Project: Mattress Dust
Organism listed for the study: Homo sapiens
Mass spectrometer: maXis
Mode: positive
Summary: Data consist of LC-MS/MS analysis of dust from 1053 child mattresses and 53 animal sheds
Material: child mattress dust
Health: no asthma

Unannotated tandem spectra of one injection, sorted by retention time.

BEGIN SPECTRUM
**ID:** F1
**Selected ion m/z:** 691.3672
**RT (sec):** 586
# MZ|Relative intensity
691.367|100.0
572.412|1.2
571.416|2.9
END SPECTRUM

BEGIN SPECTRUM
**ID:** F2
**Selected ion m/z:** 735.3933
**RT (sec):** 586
# MZ|Relative intensity
735.394|100.0
635.453|1.8
437.349|2.2
436.341|12.8
325.272|6.4
END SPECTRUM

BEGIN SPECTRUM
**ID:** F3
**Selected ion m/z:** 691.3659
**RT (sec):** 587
# MZ|Relative intensity
691.366|100.0
572.418|1.7
571.416|3.8
END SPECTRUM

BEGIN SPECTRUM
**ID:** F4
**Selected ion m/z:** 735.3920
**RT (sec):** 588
# MZ|Relative intensity
735.392|100.0
616.445|1.5
615.445|3.1
END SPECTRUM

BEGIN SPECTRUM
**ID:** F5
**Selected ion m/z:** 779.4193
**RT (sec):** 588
# MZ|Relative intensity
779.419|100.0
678.481|2.5
677.479|2.2
659.469|2.8
369.298|2.3
184.073|5.8
END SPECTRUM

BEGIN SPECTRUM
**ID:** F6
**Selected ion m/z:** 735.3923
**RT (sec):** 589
# MZ|Relative intensity
735.392|100.0
635.461|2.4
615.444|2.6
184.073|2.5
177.108|1.6
END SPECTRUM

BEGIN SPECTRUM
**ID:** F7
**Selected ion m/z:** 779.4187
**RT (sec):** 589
# MZ|Relative intensity
779.417|100.0
679.489|2.3
659.468|2.3
184.072|5.9
END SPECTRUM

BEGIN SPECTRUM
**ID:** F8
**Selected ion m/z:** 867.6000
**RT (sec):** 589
# MZ|Relative intensity
867.600|100.0
867.472|35.8
END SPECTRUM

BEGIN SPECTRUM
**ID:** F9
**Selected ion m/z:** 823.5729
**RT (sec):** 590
# MZ|Relative intensity
823.573|100.0
823.443|41.7
END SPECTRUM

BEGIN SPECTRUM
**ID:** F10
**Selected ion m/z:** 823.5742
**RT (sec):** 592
# MZ|Relative intensity
823.573|100.0
823.449|12.1
END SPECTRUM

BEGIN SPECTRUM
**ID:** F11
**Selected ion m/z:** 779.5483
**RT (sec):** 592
# MZ|Relative intensity
779.548|100.0
184.073|11.4
END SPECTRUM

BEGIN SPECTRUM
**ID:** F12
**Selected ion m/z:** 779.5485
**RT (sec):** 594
# MZ|Relative intensity
779.548|100.0
184.074|4.5
END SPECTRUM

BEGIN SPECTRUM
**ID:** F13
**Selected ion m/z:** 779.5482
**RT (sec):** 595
# MZ|Relative intensity
779.547|100.0
184.074|12.0
END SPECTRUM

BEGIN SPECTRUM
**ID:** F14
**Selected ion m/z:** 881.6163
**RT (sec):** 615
# MZ|Relative intensity
881.615|100.0
END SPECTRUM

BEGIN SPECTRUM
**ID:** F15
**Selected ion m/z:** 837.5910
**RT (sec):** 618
# MZ|Relative intensity
837.592|100.0
END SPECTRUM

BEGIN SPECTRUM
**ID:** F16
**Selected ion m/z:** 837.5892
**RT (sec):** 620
# MZ|Relative intensity
837.591|100.0
END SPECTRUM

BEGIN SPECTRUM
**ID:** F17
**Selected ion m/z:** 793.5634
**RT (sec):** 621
# MZ|Relative intensity
793.562|100.0
END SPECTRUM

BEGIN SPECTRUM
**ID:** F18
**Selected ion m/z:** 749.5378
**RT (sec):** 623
# MZ|Relative intensity
749.537|100.0
184.073|0.8
END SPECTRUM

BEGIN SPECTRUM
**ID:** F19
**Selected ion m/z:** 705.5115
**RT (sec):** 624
# MZ|Relative intensity
705.512|100.0
703.497|0.7
184.073|1.1
END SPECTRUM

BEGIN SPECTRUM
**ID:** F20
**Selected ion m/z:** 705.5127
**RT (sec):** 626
# MZ|Relative intensity
705.513|100.0
309.279|0.6
184.074|1.4
END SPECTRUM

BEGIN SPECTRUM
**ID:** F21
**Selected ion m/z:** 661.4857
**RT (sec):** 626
# MZ|Relative intensity
661.486|100.0
311.296|0.7
END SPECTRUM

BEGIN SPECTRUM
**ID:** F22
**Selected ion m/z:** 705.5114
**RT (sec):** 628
# MZ|Relative intensity
705.513|100.0
184.072|17.7
END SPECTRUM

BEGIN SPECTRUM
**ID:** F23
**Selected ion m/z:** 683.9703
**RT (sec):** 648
# MZ|Relative intensity
680.425|45.3
188.102|68.8
177.110|64.6
166.086|55.6
144.076|100.0
133.085|76.5
END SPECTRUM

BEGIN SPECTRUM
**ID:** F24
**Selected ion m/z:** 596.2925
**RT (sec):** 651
# MZ|Relative intensity
596.293|100.0
497.279|5.4
441.209|6.1
343.225|5.8
END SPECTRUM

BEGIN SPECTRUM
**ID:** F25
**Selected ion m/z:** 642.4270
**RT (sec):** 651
# MZ|Relative intensity
642.422|100.0
312.295|9.2
311.294|18.2
284.264|7.3
283.264|16.9
144.077|6.3
133.085|4.0
END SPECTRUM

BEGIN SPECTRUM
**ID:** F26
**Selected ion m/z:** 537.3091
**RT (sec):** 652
# MZ|Relative intensity
537.308|100.0
282.280|4.2
END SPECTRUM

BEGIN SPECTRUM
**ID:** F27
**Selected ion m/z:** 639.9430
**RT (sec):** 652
# MZ|Relative intensity
377.214|17.5
333.190|38.6
311.294|67.6
284.265|18.0
283.262|100.0
177.112|30.5
166.089|42.3
144.074|35.1
133.085|37.9
END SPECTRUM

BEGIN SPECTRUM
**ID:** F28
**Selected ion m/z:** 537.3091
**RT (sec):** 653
# MZ|Relative intensity
537.308|100.0
299.305|3.2
282.277|4.3
END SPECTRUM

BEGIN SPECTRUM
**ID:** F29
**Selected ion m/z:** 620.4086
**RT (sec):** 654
# MZ|Relative intensity
620.407|100.0
618.465|5.1
617.448|4.1
177.116|4.1
166.089|4.4
END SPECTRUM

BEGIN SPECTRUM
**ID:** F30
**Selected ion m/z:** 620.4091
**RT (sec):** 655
# MZ|Relative intensity
620.410|100.0
618.434|7.0
617.441|6.5
264.270|5.1
177.112|7.9
144.078|6.5
END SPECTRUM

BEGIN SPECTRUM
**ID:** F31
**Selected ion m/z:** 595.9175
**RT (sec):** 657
# MZ|Relative intensity
333.188|41.5
215.124|36.9
177.111|46.1
144.076|44.4
133.084|100.0
END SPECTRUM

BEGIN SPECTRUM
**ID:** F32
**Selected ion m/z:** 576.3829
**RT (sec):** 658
# MZ|Relative intensity
576.382|100.0
537.307|3.3
397.328|3.3
333.188|6.2
177.110|7.9
166.089|9.1
144.075|7.0
END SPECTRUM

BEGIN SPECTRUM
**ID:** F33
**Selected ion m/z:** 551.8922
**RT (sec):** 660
# MZ|Relative intensity
525.286|45.1
431.259|74.7
377.222|52.5
333.184|45.9
177.112|78.6
166.088|57.2
144.077|68.5
133.085|100.0
END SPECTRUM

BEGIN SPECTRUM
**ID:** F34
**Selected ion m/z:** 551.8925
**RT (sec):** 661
# MZ|Relative intensity
431.266|76.2
421.235|66.7
333.186|69.8
177.112|86.2
144.073|62.4
133.086|100.0
END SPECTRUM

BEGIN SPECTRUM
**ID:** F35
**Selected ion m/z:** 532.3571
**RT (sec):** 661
# MZ|Relative intensity
532.358|100.0
144.077|6.1
133.086|4.8
END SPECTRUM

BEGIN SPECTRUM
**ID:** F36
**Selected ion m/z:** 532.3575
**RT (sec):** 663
# MZ|Relative intensity
532.357|100.0
437.240|4.0
177.113|4.3
144.076|8.2
133.085|5.6
END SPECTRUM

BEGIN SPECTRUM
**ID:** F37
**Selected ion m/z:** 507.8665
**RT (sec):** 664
# MZ|Relative intensity
333.187|76.9
221.140|49.4
188.102|42.9
177.111|100.0
166.088|57.1
133.086|72.1
END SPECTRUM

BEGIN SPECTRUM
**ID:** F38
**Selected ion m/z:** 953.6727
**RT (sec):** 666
# MZ|Relative intensity
953.674|100.0
133.085|3.9
END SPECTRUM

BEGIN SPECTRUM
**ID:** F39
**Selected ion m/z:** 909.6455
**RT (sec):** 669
# MZ|Relative intensity
909.646|100.0
END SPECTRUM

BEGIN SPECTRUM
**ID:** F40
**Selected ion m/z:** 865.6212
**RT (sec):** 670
# MZ|Relative intensity
865.622|100.0
133.084|1.3
END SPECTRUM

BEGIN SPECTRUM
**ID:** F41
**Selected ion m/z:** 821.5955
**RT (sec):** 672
# MZ|Relative intensity
821.738|1.3
821.597|100.0
END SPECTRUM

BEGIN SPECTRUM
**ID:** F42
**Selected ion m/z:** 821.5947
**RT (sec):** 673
# MZ|Relative intensity
821.594|100.0
END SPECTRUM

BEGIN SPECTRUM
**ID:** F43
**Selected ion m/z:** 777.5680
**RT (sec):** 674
# MZ|Relative intensity
777.568|100.0
184.075|1.0
177.114|0.9
133.086|0.8
END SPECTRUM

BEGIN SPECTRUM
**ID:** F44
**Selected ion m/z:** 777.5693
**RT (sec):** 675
# MZ|Relative intensity
777.569|100.0
184.077|0.5
END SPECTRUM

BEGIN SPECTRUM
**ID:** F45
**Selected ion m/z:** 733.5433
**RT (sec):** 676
# MZ|Relative intensity
733.543|100.0
END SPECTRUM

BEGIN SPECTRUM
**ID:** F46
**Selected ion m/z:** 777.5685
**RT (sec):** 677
# MZ|Relative intensity
777.569|100.0
184.071|4.2
END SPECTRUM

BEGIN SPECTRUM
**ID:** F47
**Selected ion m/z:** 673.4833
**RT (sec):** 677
# MZ|Relative intensity
673.485|100.0
283.267|13.5
END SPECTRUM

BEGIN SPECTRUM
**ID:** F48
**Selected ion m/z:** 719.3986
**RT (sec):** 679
# MZ|Relative intensity
719.399|100.0
717.516|8.9
END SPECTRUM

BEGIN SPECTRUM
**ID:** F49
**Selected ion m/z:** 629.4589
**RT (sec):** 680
# MZ|Relative intensity
629.460|100.0
569.437|5.2
END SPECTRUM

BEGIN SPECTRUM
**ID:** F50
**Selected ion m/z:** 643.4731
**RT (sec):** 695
# MZ|Relative intensity
643.474|100.0
583.455|6.1
311.295|8.4
284.266|4.0
283.263|5.2
END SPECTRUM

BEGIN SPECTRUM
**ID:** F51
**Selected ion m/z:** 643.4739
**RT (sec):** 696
# MZ|Relative intensity
643.473|100.0
584.450|5.9
583.447|6.6
313.307|5.5
311.298|8.1
283.262|10.7
END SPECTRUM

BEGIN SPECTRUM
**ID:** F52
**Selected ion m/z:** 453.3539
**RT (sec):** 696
# MZ|Relative intensity
453.354|100.0
393.335|5.1
END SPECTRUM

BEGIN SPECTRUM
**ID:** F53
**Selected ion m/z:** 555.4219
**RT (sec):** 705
# MZ|Relative intensity
555.423|100.0
553.387|4.0
496.407|4.8
495.403|12.6
END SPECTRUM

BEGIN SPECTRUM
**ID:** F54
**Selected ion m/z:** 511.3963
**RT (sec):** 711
# MZ|Relative intensity
511.396|100.0
452.380|4.9
451.375|13.7
END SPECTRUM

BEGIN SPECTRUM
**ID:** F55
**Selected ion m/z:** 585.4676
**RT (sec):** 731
# MZ|Relative intensity
585.468|100.0
583.540|4.9
583.454|30.1
326.304|6.0
END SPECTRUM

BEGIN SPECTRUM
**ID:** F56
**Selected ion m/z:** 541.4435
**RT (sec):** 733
# MZ|Relative intensity
541.442|100.0
539.426|30.2
538.593|4.9
END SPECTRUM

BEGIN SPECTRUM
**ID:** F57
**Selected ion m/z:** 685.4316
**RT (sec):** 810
# MZ|Relative intensity
685.430|100.0
END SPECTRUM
